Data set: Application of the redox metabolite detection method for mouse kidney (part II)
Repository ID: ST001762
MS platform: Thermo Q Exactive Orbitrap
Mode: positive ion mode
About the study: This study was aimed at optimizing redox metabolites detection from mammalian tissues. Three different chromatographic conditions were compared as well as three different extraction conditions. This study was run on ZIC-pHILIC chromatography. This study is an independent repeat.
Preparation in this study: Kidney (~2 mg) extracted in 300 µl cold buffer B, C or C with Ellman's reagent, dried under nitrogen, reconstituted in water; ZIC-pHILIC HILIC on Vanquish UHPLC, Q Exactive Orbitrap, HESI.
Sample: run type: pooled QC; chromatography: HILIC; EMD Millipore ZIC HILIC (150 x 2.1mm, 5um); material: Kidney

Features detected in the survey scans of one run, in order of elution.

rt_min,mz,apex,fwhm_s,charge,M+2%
17.29,293.934,3.6e4,52,-,-
17.31,340.268,6.0e4,275,-,-
17.31,118.069,4.7e4,432,-,-
17.31,370.982,4.7e4,202,-,-
17.31,88.112,3.5e4,73,-,-
17.31,338.908,3.4e4,24,-,-
17.34,145.170,4.3e4,259,-,-
17.34,379.900,3.6e4,24,-,-
17.34,437.925,3.5e4,79,-,-
17.34,448.350,3.3e4,25,-,-
17.36,220.182,3.8e4,153,-,-
17.36,375.925,3.7e4,97,-,-
17.39,612.182,4.1e4,340,-,-
17.39,183.169,3.4e4,135,-,-
17.44,257.967,1.5e5,226,-,-
17.44,256.983,6.3e4,168,-,-
17.51,115.112,3.9e4,226,-,-
17.51,125.107,3.7e4,331,-,-
17.54,260.149,3.7e4,244,-,-
17.54,456.816,3.5e4,213,-,-
17.56,251.978,8.4e4,165,-,-
17.56,251.046,3.3e4,61,-,-
17.56,360.902,3.3e4,27,-,-
17.59,150.027,4.2e4,347,-,-
17.59,126.091,3.5e4,33,-,-
17.61,344.035,4.7e4,127,-,-
17.61,218.139,3.9e4,314,-,-
17.64,337.940,3.8e4,103,-,-
17.64,235.154,3.6e4,97,-,-
17.64,204.123,3.3e4,109,-,-
17.66,189.123,3.4e4,60,-,-
17.71,378.901,1.2e5,184,-,-
17.71,375.937,1.0e5,240,-,-
17.71,185.941,4.4e4,36,-,-
17.71,403.938,3.8e4,58,-,-
17.71,182.940,3.4e4,16,-,-
17.74,373.945,6.7e4,130,-,-
17.74,259.916,6.6e4,54,-,-
17.74,275.978,3.9e4,213,-,-
17.76,98.984,7.5e4,162,-,-
17.76,453.903,5.0e4,162,-,-
17.76,231.159,3.7e4,237,-,-
17.79,211.096,3.9e4,25,-,-
17.79,152.016,3.7e4,132,-,-
17.81,198.001,1.8e5,225,-,-
17.81,181.939,1.3e5,36,-,-
17.81,183.939,4.1e4,36,-,-
17.84,193.159,3.3e4,138,-,-
17.91,179.990,5.3e4,175,-,-
17.94,130.933,6.1e4,402,-,-
17.94,376.900,4.3e4,100,-,-
17.94,219.971,4.0e4,168,-,-
17.96,390.868,3.9e4,112,-,-
17.96,195.088,3.7e4,190,-,-
17.96,262.165,3.7e4,75,-,-
17.96,371.315,3.4e4,28,-,-
17.99,274.994,6.9e4,162,-,-
18.01,269.004,4.8e4,133,-,-
18.04,234.967,4.3e4,150,-,-
18.06,277.957,6.4e4,115,-,-
18.06,445.120,3.8e4,42,-,-
18.09,346.982,1.6e5,213,-,-
18.14,156.003,3.2e4,21,-,-
18.16,352.921,1.2e5,195,-,-
18.16,213.215,3.3e4,66,-,-
18.19,233.967,3.8e5,187,-,-
18.19,187.144,3.6e4,69,-,-
18.21,126.091,3.4e4,37,-,-
18.24,164.103,4.0e4,40,-,-
18.26,351.937,3.1e5,217,1,-
18.26,174.001,2.8e5,174,-,-
18.26,256.933,3.9e4,183,-,-
18.26,96.081,3.3e4,237,-,-
18.29,300.923,8.5e4,150,-,-
18.29,174.985,4.1e4,112,-,-
18.29,225.148,3.3e4,67,-,-
18.31,311.945,1.6e5,208,-,-
18.34,194.154,3.6e4,81,-,-
18.34,437.925,3.3e4,36,-,-
18.36,275.957,3.4e4,66,-,-
18.39,250.994,9.5e4,169,-,-
18.41,340.248,4.3e4,250,-,-
18.41,100.039,3.5e4,28,-,-
18.41,91.054,3.4e4,126,-,-
18.41,203.143,3.3e4,48,-,-
18.44,122.060,4.0e4,353,-,-
18.46,234.952,4.4e4,144,-,-
18.51,412.850,5.1e4,186,-,-
18.51,390.878,3.7e4,37,-,-
18.54,457.158,3.3e4,61,-,-
18.56,538.840,4.7e4,129,-,-
18.56,247.226,3.9e4,16,-,-
18.59,359.922,4.2e4,115,-,-
18.59,199.133,3.7e4,141,-,-
18.59,155.070,3.6e4,313,-,-
18.59,415.916,3.2e4,99,-,-
18.61,418.893,1.3e5,181,-,-
18.61,200.173,4.4e4,220,-,-
18.61,274.959,3.8e4,160,-,-
18.61,189.123,3.4e4,70,-,-
